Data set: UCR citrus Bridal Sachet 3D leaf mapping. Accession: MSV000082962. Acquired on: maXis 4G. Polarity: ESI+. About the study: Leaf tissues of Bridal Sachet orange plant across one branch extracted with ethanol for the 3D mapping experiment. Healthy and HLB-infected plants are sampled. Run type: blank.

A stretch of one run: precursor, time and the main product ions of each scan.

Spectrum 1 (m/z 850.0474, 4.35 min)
mz | norm. int.
:--- | :---
107.9657 | 7
188.0449 | 8
209.0877 | 8
209.9358 | 12
237.9408 | 8
244.9247 | 6
248.9159 | 9
254.9744 | 6
299.9319 | 7
337.0923 | 6
348.9657 | 10
359.9394 | 14
375.7805 | 7
387.1814 | 6
473.9505 | 6
501.0036 | 8
523.9438 | 6
528.9440 | 6
536.9921 | 8
537.6686 | 10
563.9566 | 6
578.8235 | 7
601.9144 | 8
653.0281 | 11
657.8533 | 7
672.2990 | 12
684.7644 | 14
690.3729 | 8
695.9960 | 9
698.8094 | 7
699.7807 | 8
738.9017 | 9
788.3058 | 6
790.9186 | 9
807.9998 | 100
850.0429 | 24

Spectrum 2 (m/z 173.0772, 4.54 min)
mz | norm. int.
:--- | :---
120.9812 | 8
132.0018 | 12
150.0150 | 5
173.0780 | 100

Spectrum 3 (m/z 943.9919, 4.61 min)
mz | norm. int.
:--- | :---
304.9469 | 8
317.2095 | 6
330.9115 | 9
531.8568 | 7
544.8458 | 9
552.7370 | 8
664.7505 | 7
679.7252 | 5
690.0362 | 8
695.8891 | 7
734.9500 | 6
738.2323 | 6
744.2779 | 6
748.6547 | 8
749.8947 | 10
755.7369 | 6
756.9321 | 7
767.9808 | 7
784.0844 | 10
784.8115 | 8
802.7316 | 7
814.0150 | 6
814.8113 | 7
816.1923 | 9
817.7433 | 7
824.8762 | 7
827.3386 | 10
870.7361 | 5
889.0457 | 9
919.3442 | 5
928.7877 | 6
942.1642 | 8
943.9871 | 100

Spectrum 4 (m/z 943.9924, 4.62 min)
mz | norm. int.
:--- | :---
129.9827 | 10
163.0266 | 10
189.0615 | 9
216.8935 | 14
252.8411 | 9
276.9440 | 7
436.9780 | 8
480.9445 | 7
566.7479 | 8
581.8458 | 10
600.7340 | 7
609.7517 | 9
624.7800 | 6
648.8197 | 8
652.0369 | 8
667.9183 | 8
710.8183 | 9
728.7594 | 7
733.1348 | 9
742.9560 | 7
748.7247 | 6
765.2198 | 9
765.8571 | 9
772.9324 | 8
780.5685 | 7
788.1400 | 6
843.9675 | 7
850.7636 | 7
851.8406 | 9
854.6644 | 7
867.7634 | 6
870.7123 | 12
898.8593 | 9
901.0211 | 6
939.8533 | 7
943.9929 | 100

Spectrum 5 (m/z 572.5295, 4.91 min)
mz | norm. int.
:--- | :---
99.9879 | 10
135.0018 | 7
149.0074 | 8
162.9649 | 6
237.0653 | 9
240.0458 | 5
257.0617 | 5
278.9424 | 5
316.9641 | 10
338.0289 | 5
349.1182 | 6
352.3607 | 9
359.0809 | 7
370.8503 | 6
381.9521 | 6
410.9556 | 7
410.9968 | 5
418.9259 | 5
422.9005 | 6
434.9781 | 8
454.9240 | 8
512.5461 | 6
522.8580 | 12
526.5033 | 100
527.0045 | 13
527.5148 | 6
527.7463 | 4
528.0096 | 4
532.9894 | 6
536.4951 | 7
548.1235 | 6
559.3714 | 5
566.9288 | 6

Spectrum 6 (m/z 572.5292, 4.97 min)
mz | norm. int.
:--- | :---
153.0328 | 9
194.0912 | 10
196.9559 | 13
228.8553 | 7
235.1159 | 10
236.9667 | 9
243.9372 | 11
256.8465 | 8
260.9461 | 10
269.0381 | 8
298.1042 | 9
312.0561 | 8
331.0093 | 12
354.9836 | 13
362.9258 | 6
365.1708 | 5
366.9319 | 6
390.0078 | 6
404.4716 | 12
422.9739 | 5
425.8197 | 9
428.5250 | 12
429.9319 | 9
433.9118 | 5
440.0033 | 10
453.9321 | 6
464.7388 | 10
465.3000 | 7
465.9846 | 12
495.9150 | 5
526.5084 | 100
526.7819 | 8
526.9978 | 19
530.0238 | 6
553.5106 | 12
570.2739 | 6

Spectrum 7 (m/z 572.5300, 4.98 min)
mz | norm. int.
:--- | :---
144.9473 | 11
166.9855 | 10
167.0246 | 9
231.0124 | 7
232.9699 | 8
246.9171 | 7
247.9337 | 14
270.9726 | 13
306.8217 | 10
318.9030 | 9
321.9169 | 8
340.8885 | 8
386.9872 | 14
394.9426 | 11
400.0583 | 8
415.7144 | 7
431.1434 | 8
441.0213 | 9
444.8627 | 7
457.8214 | 7
460.9401 | 8
481.9625 | 15
490.2746 | 8
499.4943 | 8
504.9436 | 9
510.9973 | 7
514.8069 | 9
516.9064 | 11
523.8452 | 7
526.5037 | 100
528.9443 | 7
529.0173 | 7
543.9984 | 10
565.9654 | 13
569.3303 | 11
570.2828 | 7

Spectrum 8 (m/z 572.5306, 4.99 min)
mz | norm. int.
:--- | :---
131.0003 | 8
290.1653 | 9
294.8423 | 15
312.9912 | 10
315.0294 | 11
325.9924 | 6
362.0189 | 10
369.8496 | 7
378.8522 | 8
384.8990 | 7
407.9589 | 10
441.9937 | 6
453.9437 | 6
467.9156 | 10
479.1982 | 10
483.8732 | 6
510.0805 | 8
517.8428 | 10
526.5031 | 100
527.0076 | 22
530.2051 | 5
538.0182 | 11
547.0251 | 8
550.0150 | 9
550.8203 | 7
559.3744 | 6

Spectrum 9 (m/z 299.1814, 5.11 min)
mz | norm. int.
:--- | :---
111.0420 | 7
140.0571 | 8
153.0658 | 12
207.1345 | 8
220.8971 | 6
270.9323 | 12
283.1700 | 11
299.1821 | 100

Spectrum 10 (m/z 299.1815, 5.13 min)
mz | norm. int.
:--- | :---
87.0379 | 10
154.0188 | 6
165.0061 | 5
179.0304 | 10
197.1136 | 13
198.9649 | 11
245.0530 | 14
258.2128 | 10
283.1769 | 8
283.2573 | 9
285.2715 | 8
293.8720 | 9
297.2467 | 15
299.1819 | 100

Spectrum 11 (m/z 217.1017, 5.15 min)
mz | norm. int.
:--- | :---
143.1088 | 10
145.0741 | 5
147.0789 | 18
149.0109 | 6
184.9825 | 16
194.1036 | 10
199.1072 | 9
217.1032 | 100

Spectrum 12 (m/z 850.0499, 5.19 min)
mz | norm. int.
:--- | :---
120.0781 | 10
151.0039 | 14
175.9873 | 9
182.0813 | 13
211.9508 | 11
214.1164 | 16
236.9577 | 10
243.9399 | 21
245.9092 | 12
245.9377 | 15
254.9718 | 13
294.9465 | 9
306.9379 | 10
329.9757 | 10
339.9493 | 11
348.1490 | 11
414.9500 | 11
426.8029 | 11
448.8174 | 9
452.9510 | 10
458.0554 | 11
469.9340 | 9
489.0146 | 10
510.8968 | 9
530.8704 | 9
574.7946 | 10
590.7657 | 12
619.7094 | 13
636.9699 | 10
794.8259 | 11
808.0020 | 100
808.9590 | 19
809.0210 | 23
829.2370 | 11
842.5168 | 18
850.0438 | 22

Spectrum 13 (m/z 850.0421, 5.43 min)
mz | norm. int.
:--- | :---
153.9768 | 11
197.1615 | 6
233.0263 | 13
234.9632 | 29
240.9975 | 8
245.0816 | 6
347.9849 | 8
364.1290 | 8
389.0067 | 9
420.9756 | 8
451.9463 | 8
480.8727 | 8
500.7575 | 9
504.9261 | 8
570.8301 | 8
577.6669 | 6
577.9741 | 7
599.2213 | 17
601.7354 | 15
605.7720 | 6
621.7372 | 9
635.9631 | 9
675.9827 | 20
692.2429 | 7
693.9820 | 9
695.9603 | 6
708.9728 | 12
718.6904 | 14
760.3461 | 8
760.7712 | 6
807.9964 | 100
808.0679 | 11
808.9224 | 7
809.0009 | 10
846.4974 | 6
848.0731 | 16

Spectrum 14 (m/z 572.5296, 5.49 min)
mz | norm. int.
:--- | :---
149.0096 | 8
150.0141 | 10
167.0206 | 10
233.1854 | 8
237.9648 | 9
277.2376 | 9
280.9935 | 10
287.0727 | 9
303.2106 | 9
314.9416 | 12
317.8528 | 10
337.9478 | 7
354.8885 | 7
406.9143 | 8
436.8959 | 7
445.8746 | 8
446.9338 | 7
452.9615 | 9
490.2038 | 8
505.9386 | 7
508.3516 | 9
510.8493 | 9
524.8059 | 10
525.5367 | 10
526.4999 | 100
527.0087 | 28
527.4927 | 8
528.4910 | 13
528.9856 | 12
531.5107 | 10
532.0327 | 10
547.0200 | 7
549.6277 | 8
563.4933 | 9
569.2814 | 9
570.3066 | 15

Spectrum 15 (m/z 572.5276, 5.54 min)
mz | norm. int.
:--- | :---
89.0572 | 11
149.0158 | 11
167.1042 | 8
178.1231 | 8
226.9442 | 12
247.9279 | 6
248.9324 | 8
263.9032 | 8
288.9190 | 9
373.9498 | 9
385.9832 | 12
388.1412 | 5
398.8643 | 9
404.4723 | 9
418.9404 | 5
435.8159 | 14
441.8585 | 7
461.8555 | 7
472.9677 | 11
481.8686 | 8
490.9483 | 13
495.6776 | 6
497.9162 | 11
498.0199 | 9
498.4282 | 6
499.2896 | 5
503.0757 | 9
526.5053 | 100
526.8577 | 9
527.0120 | 17
527.5412 | 9
545.3414 | 8
547.0333 | 9
552.8193 | 8
559.3774 | 7
570.3189 | 7

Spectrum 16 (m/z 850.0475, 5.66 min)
mz | norm. int.
:--- | :---
238.9551 | 5
244.9175 | 10
245.9429 | 7
248.9139 | 6
267.9201 | 5
289.9319 | 5
342.8912 | 5
347.9590 | 6
348.9892 | 7
451.9519 | 7
514.7877 | 6
543.9592 | 13
581.0206 | 5
606.2952 | 4
619.3832 | 5
629.0612 | 5
635.9995 | 6
648.9696 | 5
655.8793 | 8
683.9640 | 5
700.9115 | 6
709.0784 | 5
726.5516 | 5
742.7119 | 5
760.8516 | 6
762.1983 | 8
779.7838 | 5
784.0959 | 4
805.1183 | 7
807.9987 | 100
808.0892 | 6
808.9656 | 5
809.0184 | 7
810.9490 | 4
831.4918 | 5
850.0408 | 15

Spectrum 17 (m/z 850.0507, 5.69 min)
mz | norm. int.
:--- | :---
120.9624 | 8
140.0576 | 10
167.9393 | 4
228.1021 | 7
232.9499 | 9
245.9308 | 19
272.9176 | 6
285.0422 | 7
297.8742 | 5
330.8097 | 7
468.8445 | 5
474.1028 | 10
477.7144 | 8
503.9499 | 10
524.9724 | 7
544.0085 | 6
564.7502 | 8
604.9017 | 6
616.2577 | 10
630.7914 | 7
655.9584 | 5
677.9665 | 6
687.3931 | 5
693.9865 | 6
699.2242 | 5
724.3001 | 7
759.6194 | 6
777.7131 | 5
777.7560 | 10
807.9297 | 5
808.0027 | 100
809.0079 | 13
809.9907 | 5
811.0929 | 5
848.5353 | 6
850.0562 | 5

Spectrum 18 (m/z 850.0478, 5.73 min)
mz | norm. int.
:--- | :---
140.0654 | 12
171.0998 | 7
173.0185 | 10
183.9526 | 6
213.1614 | 7
238.9617 | 13
246.9201 | 10
247.9292 | 7
250.9034 | 7
263.9443 | 8
264.9256 | 12
266.9222 | 9
280.8638 | 9
318.9100 | 7
337.9447 | 9
342.9612 | 10
391.9389 | 8
413.0199 | 10
560.6498 | 7
563.9969 | 14
580.8915 | 8
583.7805 | 7
675.9505 | 7
675.9853 | 7
695.9930 | 12
706.6706 | 6
710.9715 | 7
718.2640 | 17
807.9972 | 100
808.3615 | 8
809.9796 | 7
822.9562 | 7
829.4542 | 11
839.7927 | 11
846.5583 | 7
850.0568 | 13

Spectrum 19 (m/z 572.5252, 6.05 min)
mz | norm. int.
:--- | :---
116.9595 | 10
130.9969 | 12
167.0126 | 10
169.0156 | 9
177.1068 | 9
247.9288 | 9
265.1658 | 7
310.8969 | 12
320.9039 | 9
324.8838 | 9
342.8853 | 6
397.9942 | 13
402.9108 | 7
420.8824 | 8
437.8168 | 8
444.1593 | 9
446.9295 | 9
447.2506 | 6
454.8271 | 7
462.4630 | 7
478.3599 | 11
493.9064 | 9
499.0931 | 7
512.8483 | 8
523.2885 | 7
526.5071 | 100
526.9961 | 40
527.4933 | 9
528.0002 | 6
544.7900 | 6
547.5253 | 10
555.3998 | 8
559.3790 | 8
569.3119 | 9
570.3153 | 16

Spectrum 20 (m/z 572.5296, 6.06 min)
mz | norm. int.
:--- | :---
130.9845 | 15
136.9163 | 10
149.0144 | 14
167.0200 | 11
177.0542 | 9
183.9813 | 11
226.9486 | 11
247.9392 | 7
253.9669 | 6
306.8917 | 9
309.0304 | 9
317.2014 | 11
327.1374 | 10
374.8394 | 9
390.8919 | 9
424.8576 | 5
436.3035 | 15
438.1179 | 8
443.3251 | 7
453.9367 | 10
456.7257 | 14
460.9279 | 5
476.0679 | 10
479.9978 | 10
486.9266 | 9
497.9736 | 7
502.5098 | 17
526.5041 | 100
526.5496 | 9
527.4938 | 18
536.0199 | 35
547.5072 | 14
553.5399 | 9
559.3843 | 9
560.3890 | 8
569.3242 | 18

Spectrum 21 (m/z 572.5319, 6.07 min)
mz | norm. int.
:--- | :---
116.9843 | 11
133.0761 | 12
139.0441 | 10
157.9820 | 8
187.9903 | 8
201.1619 | 8
223.0434 | 10
235.0476 | 6
291.1308 | 5
395.4117 | 9
439.8191 | 5
442.3541 | 9
453.0955 | 5
453.9391 | 8
454.9309 | 6
475.9709 | 12
478.8500 | 9
483.0549 | 13
501.0211 | 6
524.0943 | 5
525.3446 | 12
526.0256 | 8
526.5023 | 100
527.0119 | 39
527.5068 | 7
527.9544 | 6
529.1379 | 5
530.5187 | 5
547.0337 | 8
553.8428 | 9
554.2231 | 8
557.2950 | 6
569.2941 | 8
570.2838 | 8
570.3344 | 7

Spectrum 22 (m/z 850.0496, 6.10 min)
mz | norm. int.
:--- | :---
199.0903 | 10
229.9550 | 15
246.9250 | 7
275.0442 | 8
320.9126 | 8
337.0998 | 9
337.9506 | 23
350.8381 | 11
369.9624 | 15
375.1423 | 9
431.9597 | 10
445.8086 | 10
461.8540 | 7
504.9018 | 9
624.8227 | 8
634.0461 | 10
653.6840 | 12
676.0226 | 11
681.7587 | 7
699.7307 | 8
723.2180 | 11
726.7546 | 9
727.7159 | 12
730.8989 | 8
732.8894 | 9
739.7645 | 13
765.6668 | 8
772.7007 | 8
794.5071 | 10
807.9077 | 9
808.0032 | 100
808.9055 | 8
809.0142 | 24
845.5086 | 10
846.5638 | 13
847.5136 | 8

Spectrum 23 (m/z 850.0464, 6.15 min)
mz | norm. int.
:--- | :---
159.0982 | 7
175.9806 | 10
230.8843 | 7
232.9194 | 11
238.9560 | 12
245.7769 | 18
253.9593 | 9
254.9009 | 10
262.2247 | 8
274.9469 | 9
320.9165 | 15
403.9628 | 9
408.0502 | 10
411.9402 | 9
427.0020 | 10
451.9526 | 15
493.8423 | 9
503.9377 | 7
544.9661 | 8
558.9541 | 9
570.9341 | 8
610.8437 | 10
612.7773 | 10
648.3072 | 9
654.8807 | 7
690.9674 | 8
694.0253 | 10
710.7802 | 10
732.8195 | 8
738.9111 | 7
740.7027 | 7
780.8032 | 8
808.0049 | 100
808.9905 | 18
810.0476 | 10
850.0519 | 13

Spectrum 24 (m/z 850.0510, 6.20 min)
mz | norm. int.
:--- | :---
86.0961 | 12
174.0671 | 7
185.9524 | 9
200.0954 | 8
232.9169 | 8
234.9616 | 10
235.1343 | 8
245.9403 | 13
254.9687 | 7
299.9236 | 12
314.9204 | 7
326.9735 | 10
328.7931 | 15
357.1919 | 7
372.1016 | 9
431.9332 | 10
454.0095 | 7
471.9674 | 8
518.7302 | 7
523.9421 | 7
538.8594 | 10
547.9040 | 11
588.1172 | 11
606.7067 | 7
642.9400 | 10
646.9358 | 14
687.8047 | 8
724.6475 | 9
734.7804 | 7
759.2715 | 7
780.9708 | 7
800.0870 | 15
807.9952 | 100
811.9072 | 7
846.5307 | 29
850.0614 | 13

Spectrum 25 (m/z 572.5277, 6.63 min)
mz | norm. int.
:--- | :---
131.0679 | 5
136.9179 | 9
149.0105 | 8
175.1041 | 9
191.0874 | 7
233.1872 | 7
245.9349 | 9
247.9198 | 6
249.0153 | 5
281.9517 | 7
289.1850 | 7
316.9934 | 6
320.8660 | 8
331.8791 | 8
344.1840 | 8
348.0142 | 7
354.8611 | 7
388.8740 | 6
398.8128 | 6
404.4834 | 7
456.7322 | 5
457.9794 | 7
484.2102 | 9
484.8640 | 5
495.8633 | 7
518.9634 | 7
526.5033 | 100
526.7261 | 7
527.0037 | 20
535.5060 | 6
536.0093 | 9
541.4795 | 9
559.3858 | 11
569.3055 | 14
570.3207 | 5
570.3438 | 7

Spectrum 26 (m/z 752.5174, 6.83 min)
mz | norm. int.
:--- | :---
133.0818 | 11
155.0697 | 5
172.0675 | 5
176.1037 | 5
177.1105 | 12
216.0952 | 4
221.1349 | 16
228.9287 | 7
233.1803 | 9
259.1965 | 4
273.9440 | 6
275.2082 | 5
350.8428 | 5
351.1852 | 6
371.2245 | 4
405.2368 | 6
427.3129 | 4
479.3387 | 6
496.1959 | 5
509.2812 | 6
553.7747 | 5
563.4717 | 5
575.9824 | 8
576.7612 | 6
585.4508 | 7
587.3818 | 9
606.6558 | 7
613.7039 | 6
619.3690 | 6
651.0143 | 8
663.0059 | 6
663.0912 | 7
672.7203 | 5
735.4940 | 15
746.3439 | 5
752.5165 | 100

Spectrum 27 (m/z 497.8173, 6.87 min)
mz | norm. int.
:--- | :---
89.0600 | 100
131.0687 | 35
133.0865 | 67
177.1116 | 35
188.1003 | 41
210.1118 | 43
221.1384 | 64
228.1394 | 17
232.1219 | 27
243.1532 | 19
254.1465 | 46
265.1649 | 27
298.1664 | 17
305.1401 | 24
327.1842 | 18
334.2232 | 17
342.8692 | 17
344.2312 | 19
346.2491 | 17
349.1822 | 27
349.2806 | 19
354.2187 | 24
370.2227 | 26
371.2290 | 35
432.2672 | 26
437.2491 | 29
477.2998 | 18
478.3298 | 23
478.8160 | 26
481.2645 | 46
482.2529 | 25
486.8266 | 74
487.3225 | 37
489.3072 | 28
495.3187 | 18
495.8426 | 21

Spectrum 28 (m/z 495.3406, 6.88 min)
mz | norm. int.
:--- | :---
87.0521 | 8
89.0633 | 13
121.0601 | 10
127.0298 | 9
133.0859 | 19
148.0883 | 10
163.0311 | 8
166.0921 | 12
177.1092 | 15
199.0904 | 9
199.1265 | 16
220.9283 | 10
232.1286 | 11
243.1547 | 11
251.0812 | 8
252.1638 | 8
279.1645 | 9
283.1749 | 22
305.1572 | 22
315.7344 | 9
326.7063 | 13
345.7438 | 19
348.2164 | 10
359.2448 | 8
363.1658 | 10
387.2793 | 9
390.0412 | 11
391.7708 | 9
393.2212 | 12
422.2122 | 8
429.4240 | 8
460.2716 | 13
465.4320 | 10
478.2979 | 8
487.3276 | 25
493.3100 | 100

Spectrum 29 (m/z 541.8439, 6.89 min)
mz | norm. int.
:--- | :---
89.0597 | 96
131.0685 | 31
133.0850 | 98
144.0746 | 21
147.0776 | 24
166.0872 | 31
175.0964 | 24
177.1115 | 100
178.1106 | 31
188.0993 | 60
199.1235 | 24
210.1135 | 34
221.1371 | 46
232.1263 | 51
254.1394 | 47
261.1248 | 28
265.1610 | 24
283.1736 | 21
298.1639 | 46
349.1801 | 20
392.2472 | 37
415.2511 | 60
416.2599 | 24
437.2388 | 43
476.3033 | 28
498.4874 | 41
507.4903 | 59
508.0014 | 33
525.2867 | 30
526.2853 | 26
530.8381 | 21
531.3484 | 19
533.3408 | 40
533.8421 | 52
534.3329 | 22
539.3680 | 59

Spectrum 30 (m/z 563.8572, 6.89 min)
mz | norm. int.
:--- | :---
80.0557 | 12
89.0575 | 66
132.0691 | 12
133.0841 | 100
144.0765 | 14
147.0814 | 19
166.0865 | 17
177.1122 | 53
188.1010 | 21
191.1044 | 27
199.1275 | 14
210.1136 | 13
221.1381 | 39
259.2201 | 13
265.1676 | 27
283.1704 | 14
298.1646 | 24
317.6994 | 24
324.2263 | 13
327.1908 | 26
349.1800 | 15
353.2182 | 13
389.7697 | 13
393.2193 | 31
437.2353 | 12
446.3558 | 13
463.2440 | 14
493.7419 | 12
526.2962 | 20
530.4216 | 18
544.8538 | 15
553.3705 | 27
555.2905 | 14
555.3441 | 30
555.8448 | 24
563.8575 | 42

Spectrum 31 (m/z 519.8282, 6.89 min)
mz | norm. int.
:--- | :---
89.0588 | 100
133.0849 | 88
152.1189 | 39
156.1035 | 24
159.1139 | 26
166.0876 | 25
175.0947 | 44
177.1130 | 38
188.1109 | 38
191.1037 | 45
204.0393 | 26
210.1126 | 52
221.1378 | 74
223.1448 | 30
232.1174 | 26
259.2029 | 60
263.1422 | 27
276.1539 | 55
283.1384 | 27
303.1555 | 27
327.2089 | 26
337.2174 | 43
349.1746 | 35
370.2299 | 33
375.2086 | 38
388.2607 | 36
455.7469 | 25
481.2521 | 53
483.2756 | 26
487.7301 | 38
490.0507 | 27
500.3248 | 27
500.4894 | 28
507.5217 | 25
509.3451 | 40
511.8059 | 30

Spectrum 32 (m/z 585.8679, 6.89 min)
mz | norm. int.
:--- | :---
89.0594 | 56
119.1512 | 14
124.0860 | 29
133.0845 | 66
144.0763 | 28
146.0920 | 17
155.0987 | 25
166.0868 | 24
177.1108 | 59
188.0999 | 17
199.0923 | 13
221.1374 | 36
232.1332 | 32
243.1570 | 26
254.1412 | 25
265.1648 | 17
265.1814 | 16
274.1828 | 16
283.1818 | 31
320.1720 | 15
323.7207 | 13
352.7127 | 18
371.2137 | 13
386.7364 | 13
395.6879 | 14
417.3424 | 13
438.2321 | 16
476.3059 | 13
481.2492 | 18
511.9472 | 13
547.2646 | 15
575.3829 | 27
577.8610 | 46
583.3735 | 30
583.8928 | 27
585.8687 | 100

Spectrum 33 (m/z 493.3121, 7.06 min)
mz | norm. int.
:--- | :---
121.0593 | 6
177.1089 | 6
203.1281 | 5
218.0233 | 5
224.9842 | 11
232.0558 | 7
233.1903 | 5
262.8972 | 5
282.9513 | 7
330.8601 | 5
337.1017 | 7
365.0925 | 6
365.1698 | 5
373.1149 | 6
390.8557 | 4
398.8930 | 4
418.1277 | 5
430.7609 | 8
436.9612 | 6
439.1709 | 7
443.1134 | 6
452.2980 | 5
478.8125 | 6
483.2672 | 3
491.3645 | 3
493.3127 | 100

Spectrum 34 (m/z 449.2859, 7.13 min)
mz | norm. int.
:--- | :---
147.0806 | 11
172.9898 | 9
188.0666 | 7
224.9780 | 8
277.2098 | 9
309.0150 | 10
322.1971 | 9
334.9432 | 10
398.9823 | 7
406.9475 | 12
425.4573 | 8
429.8755 | 6
431.7404 | 17
449.2907 | 100

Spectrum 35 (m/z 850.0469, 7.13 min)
mz | norm. int.
:--- | :---
155.9819 | 11
226.9469 | 8
232.0976 | 9
245.9389 | 8
338.9477 | 6
344.9579 | 13
398.8756 | 7
410.8033 | 8
436.8308 | 8
468.7518 | 7
471.9461 | 15
509.8182 | 9
532.8282 | 8
574.6782 | 7
620.2271 | 8
635.9252 | 8
640.0069 | 9
655.8241 | 8
676.9676 | 6
698.7850 | 9
704.8704 | 10
708.0133 | 9
714.2931 | 7
722.9968 | 7
725.8871 | 8
747.6617 | 8
757.4913 | 18
758.4934 | 11
782.6949 | 7
807.9986 | 100
808.9753 | 12
810.0090 | 12
845.5474 | 14
846.4759 | 10
846.5357 | 12
850.0410 | 17

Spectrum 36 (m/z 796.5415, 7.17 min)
mz | norm. int.
:--- | :---
87.0364 | 13
89.0590 | 12
155.9636 | 9
158.0876 | 13
174.1266 | 7
202.9476 | 9
228.9622 | 10
233.1865 | 8
252.8398 | 9
277.2181 | 7
297.1920 | 7
315.1776 | 10
328.9792 | 9
370.9202 | 8
376.4334 | 10
380.1957 | 13
392.9311 | 7
450.0517 | 13
462.8393 | 13
521.8941 | 7
534.8524 | 8
611.8414 | 10
627.2663 | 11
629.9581 | 9
655.0120 | 10
680.0189 | 8
690.0256 | 5
693.3400 | 6
725.0223 | 9
755.0771 | 14
757.9971 | 8
779.5115 | 5
780.5275 | 6
794.5302 | 6
796.5389 | 100

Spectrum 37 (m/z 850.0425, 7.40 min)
mz | norm. int.
:--- | :---
154.9321 | 8
245.9345 | 7
287.1453 | 9
326.9437 | 8
359.9338 | 11
392.8233 | 5
406.7954 | 8
523.9561 | 12
543.9682 | 7
557.8932 | 15
560.9009 | 9
568.8422 | 7
649.0780 | 6
675.9844 | 14
677.0249 | 11
693.2975 | 9
700.1834 | 9
724.6100 | 8
735.0196 | 8
745.8282 | 5
752.8603 | 7
755.5328 | 7
773.0577 | 6
802.7553 | 5
808.0013 | 100
808.1132 | 10
808.7142 | 11
809.0005 | 11
845.4421 | 8
845.5128 | 19
846.5221 | 45
846.6141 | 7
846.6902 | 7
847.5034 | 17
848.4849 | 6
850.0354 | 6

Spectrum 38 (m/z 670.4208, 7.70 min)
mz | norm. int.
:--- | :---
155.0673 | 2
171.0669 | 2
188.0619 | 1
215.0795 | 1
232.0853 | 2
243.1212 | 1
260.1148 | 1
419.2299 | 1
597.3360 | 1
670.4206 | 100

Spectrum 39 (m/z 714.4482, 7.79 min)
mz | norm. int.
:--- | :---
89.0606 | 1
121.0429 | 2
127.0348 | 5
171.0532 | 3
199.0949 | 2
215.0864 | 2
227.1219 | 2
232.0965 | 1
260.1225 | 2
262.0964 | 2
271.1429 | 2
279.2204 | 1
287.1432 | 2
321.2568 | 2
366.2688 | 2
375.2029 | 2
391.1925 | 4
392.1959 | 2
430.8142 | 1
479.2674 | 2
514.9608 | 2
641.3528 | 3
642.3680 | 2
694.4708 | 2
710.4883 | 3
711.4974 | 4
712.4356 | 2
714.4450 | 100

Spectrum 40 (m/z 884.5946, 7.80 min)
mz | norm. int.
:--- | :---
89.0599 | 18
90.9835 | 11
107.0679 | 10
121.0640 | 9
131.0679 | 7
140.0665 | 8
153.0516 | 9
167.0960 | 10
174.9947 | 8
233.0203 | 8
233.1476 | 9
233.1882 | 45
247.2137 | 8
250.9002 | 8
259.0782 | 11
259.2061 | 7
277.1788 | 10
277.2133 | 20
284.8314 | 7
302.9581 | 8
333.1676 | 7
375.1974 | 7
398.9631 | 14
400.8260 | 8
436.0537 | 10
451.5430 | 13
462.8232 | 8
551.3132 | 10
568.8434 | 8
617.3698 | 9
691.1082 | 8
742.6870 | 8
773.7596 | 10
867.5533 | 18
872.6003 | 9
884.5941 | 100
